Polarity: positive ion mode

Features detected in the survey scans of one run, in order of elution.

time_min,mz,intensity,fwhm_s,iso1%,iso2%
17.75,518.460,4.2e1,5,-,-
17.75,517.458,4.1e1,4,-,-
17.76,686.657,1.1e2,5,-,-
17.76,628.577,1.0e2,5,-,-
17.76,627.578,7.6e1,5,-,-
17.76,573.524,6.3e1,3,-,-
17.76,493.450,4.1e1,6,-,-
17.76,854.825,2.4e1,3,-,-
17.77,690.676,1.2e2,6,-,-
17.77,546.505,7.8e1,3,-,-
17.77,115.090,7.2e1,10,-,-
17.77,504.460,5.4e1,4,-,-
17.77,696.689,5.0e1,4,-,-
17.77,591.566,1.2e2,5,-,-
17.77,675.647,1.2e2,5,-,-
17.77,548.525,1.1e2,12,-,-
17.77,673.639,1.1e2,9,-,-
17.77,700.676,1.0e2,9,-,-
17.77,101.072,8.9e1,4,-,-
17.77,615.550,8.9e1,3,-,-
17.77,701.668,8.2e1,6,-,-
17.78,665.669,1.1e2,6,-,-
17.78,496.486,6.3e1,6,-,-
17.78,521.486,5.6e1,3,-,-
17.79,146.987,1.1e2,10,-,-
17.79,524.525,1.1e2,13,-,-
17.79,522.504,9.1e1,6,-,-
17.79,698.668,7.4e1,5,-,-
17.79,545.475,4.8e1,9,-,-
17.82,103.508,1.2e2,3,-,-
17.83,447.258,9.8e1,3,-,-
17.83,140.961,6.8e1,3,-,-
17.83,408.797,6.8e1,3,-,-
17.83,112.964,5.3e1,3,-,-
17.83,224.992,3.0e1,3,-,-
17.84,169.983,8.5e1,5,-,-
17.84,126.972,5.7e1,3,-,-
17.85,363.797,3.7e1,4,-,-
17.87,110.521,5.4e1,15,-,-
17.87,122.971,1.6e1,7,-,-
